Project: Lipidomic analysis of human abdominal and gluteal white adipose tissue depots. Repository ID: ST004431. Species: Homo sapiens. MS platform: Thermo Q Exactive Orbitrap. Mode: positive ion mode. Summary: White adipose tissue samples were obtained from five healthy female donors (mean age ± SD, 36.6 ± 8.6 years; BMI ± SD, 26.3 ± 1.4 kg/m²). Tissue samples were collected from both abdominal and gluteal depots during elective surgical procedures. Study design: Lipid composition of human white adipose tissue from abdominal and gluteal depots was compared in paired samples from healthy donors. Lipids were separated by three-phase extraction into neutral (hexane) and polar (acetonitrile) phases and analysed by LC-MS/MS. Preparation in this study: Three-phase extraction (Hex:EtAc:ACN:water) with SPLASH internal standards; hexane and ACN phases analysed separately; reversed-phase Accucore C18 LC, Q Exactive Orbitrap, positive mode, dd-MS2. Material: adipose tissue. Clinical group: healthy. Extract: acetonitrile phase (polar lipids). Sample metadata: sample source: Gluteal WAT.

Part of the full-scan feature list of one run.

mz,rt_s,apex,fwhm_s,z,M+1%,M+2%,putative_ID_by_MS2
994.333,1062,1.7e6,13,1,92,86,
1128.319,1073,5.6e5,11,1,105,105,
1068.352,1107,8.9e5,13,1,105,98,
818.725,1118,8.8e5,21,1,60,21,
823.681,1118,7.4e5,21,1,61,17,C51H92O6 [M+Na]+
844.741,1123,6.6e5,35,-,-,-,TG 50:4; C53H94O6 [M+NH4]+
870.757,1123,5.7e5,21,1,56,24,TG 52:5; C55H96O6 [M+NH4]+
792.709,1123,5.5e5,35,1,56,-,
896.771,1134,5.6e5,21,1,67,22,TG 54:6; C57H98O6 [M+NH4]+
820.741,1179,2.0e6,29,1,55,-,TG 48:2; C51H94O6 [M+NH4]+
825.696,1179,1.6e6,32,1,55,18,C51H94O6 [M+Na]+
846.756,1184,3.8e6,16,1,60,20,TG 50:3; C53H96O6 [M+NH4]+
851.711,1184,2.8e6,16,1,61,20,C53H96O6 [M+Na]+
898.787,1184,2.8e6,16,1,64,22,TG 54:5; C57H100O6 [M+NH4]+
903.742,1184,2.1e6,16,1,65,21,C57H100O6 [M+Na]+
794.725,1184,1.3e6,24,1,53,-,
705.584,1184,1.3e6,16,1,49,12,
799.680,1184,9.5e5,27,1,58,-,
700.629,1184,7.7e5,16,1,51,13,
872.772,1192,2.9e6,32,1,62,21,
877.727,1192,2.2e6,32,1,62,20,
900.803,1240,7.1e6,13,1,63,22,
905.758,1240,5.1e6,16,1,63,21,
921.732,1240,9.3e5,16,1,72,24,
848.772,1243,7.1e6,16,1,57,19,TG 50:2; C53H98O6 [M+NH4]+
853.727,1243,5.1e6,16,1,57,19,C53H98O6 [M+Na]+
869.700,1243,8.6e5,16,1,55,19,
874.787,1248,1.1e7,13,1,61,21,
879.742,1248,7.8e6,13,1,59,18,
895.716,1248,1.5e6,13,1,55,23,
822.756,1251,3.2e6,14,1,55,19,TG 48:1; C51H96O6 [M+NH4]+
827.711,1254,2.4e6,14,1,53,17,C51H96O6 [M+Na]+
735.540,1256,8.5e5,14,1,48,14,
796.741,1265,8.9e5,16,1,54,14,TG 46:0; C49H94O6 [M+NH4]+
801.696,1265,7.0e5,16,1,55,15,
902.819,1294,5.8e6,13,1,62,20,TG 54:3; C57H104O6 [M+NH4]+
907.774,1294,4.5e6,13,1,62,22,C57H104NaO6+
923.748,1294,8.1e5,13,1,59,27,
876.803,1305,1.2e7,13,1,61,20,TG 52:2; C55H102O6 [M+NH4]+
881.759,1305,8.7e6,13,1,62,19,C55H102O6 [M+Na]+
897.732,1305,1.4e6,13,1,54,24,
850.788,1318,3.2e6,16,1,58,18,
855.743,1318,2.4e6,16,1,61,19,
824.772,1331,7.6e5,19,1,56,17,
829.727,1331,5.7e5,19,1,54,15,
904.835,1368,8.9e5,16,1,69,25,TG 54:2; C57H106O6 [M+NH4]+
909.790,1368,8.1e5,16,1,64,21,
878.819,1379,7.1e5,19,1,66,22,TG 52:1; C55H104O6 [M+NH4]+
883.775,1379,5.8e5,13,1,61,18,C55H104O6 [M+Na]+
548.505,1619,6.6e5,409,-,-,-,
251.047,1624,6.1e5,963,-,-,-,
327.079,1645,1.2e6,814,-,-,-,
279.160,1653,1.3e6,862,-,-,-,C16H23O4+
418.245,1674,1.1e6,987,-,-,-,C20H36NO8+
369.126,1762,6.6e5,857,-,-,-,C21H22O4P+
313.144,1764,1.0e6,865,-,-,-,C19H20O4 [M+H]+
327.009,1778,1.3e6,785,-,-,-,
395.365,1828,7.0e5,1287,-,-,-,C24H47N2O2+
446.276,1895,1.1e6,953,-,-,-,C22H40NO8+
329.006,1905,1.2e6,756,-,-,-,
393.299,1919,8.6e5,1225,-,-,-,
413.267,1921,7.6e6,1014,1,27,-,
441.299,1921,6.9e5,774,-,-,-,
352.898,1924,1.1e6,622,1,6,-,
420.886,1943,1.7e6,300,1,7,31,
301.142,1953,1.9e6,1017,1,20,-,
335.126,1953,1.5e6,875,-,-,-,
488.874,1953,1.3e6,266,-,-,-,
556.861,1953,1.2e6,237,1,8,-,
624.849,1953,9.9e5,234,-,-,-,
692.836,1953,8.7e5,176,1,15,34,
312.363,1953,6.4e5,1308,-,-,-,
304.301,1956,1.4e6,732,1,23,-,C21H38N [M]+
447.905,1956,8.0e5,202,-,-,-,
760.824,1956,7.9e5,154,1,15,34,
270.978,1956,7.8e5,99,-,-,-,
515.893,1956,6.9e5,122,-,-,-,
828.811,1956,6.7e5,82,-,-,-,
451.231,1956,6.3e5,215,1,22,-,
423.200,1956,6.2e5,276,1,22,-,
583.880,1956,6.1e5,77,-,-,-,
259.133,1956,6.1e5,231,-,-,-,
430.915,1959,2.3e7,11,1,7,3,
362.927,1959,1.6e7,11,1,5,2,
498.902,1959,1.5e7,11,1,9,3,
566.890,1959,1.2e7,11,1,10,4,
634.877,1959,1.0e7,11,1,10,4,
702.865,1959,9.0e6,11,1,10,3,
770.852,1959,7.4e6,11,1,13,4,
838.840,1959,5.9e6,11,1,12,5,
906.827,1959,4.3e6,11,1,14,-,
974.815,1959,3.5e6,11,1,18,-,
294.939,1959,2.7e6,13,-,-,-,
1042.802,1959,2.5e6,11,1,14,-,
1110.790,1959,1.6e6,11,-,-,-,
736.859,1959,1.3e6,11,-,-,-,
804.846,1959,1.2e6,11,-,-,-,
872.833,1959,1.2e6,11,-,-,-,
1178.778,1959,1.1e6,11,-,-,-,
256.963,1959,9.5e5,16,-,-,-,
940.821,1959,8.9e5,11,-,-,-,
378.901,1959,8.1e5,13,-,-,-,
668.871,1959,7.1e5,11,-,-,-,
1008.809,1959,6.5e5,11,-,-,-,
273.168,1959,6.1e5,24,1,13,-,
460.925,1959,5.6e5,13,-,-,-,
300.896,1961,1.4e6,16,-,-,-,
368.884,1961,1.2e6,19,-,-,-,
436.871,1961,1.1e6,19,-,-,-,
446.889,1961,1.1e6,13,-,-,-,
504.859,1961,9.5e5,16,-,-,-,
572.847,1961,8.2e5,13,-,-,-,
514.876,1961,8.0e5,13,-,-,-,
640.834,1961,6.8e5,13,-,-,-,
582.864,1961,6.2e5,13,-,-,-,
650.851,1961,5.8e5,11,-,-,-,
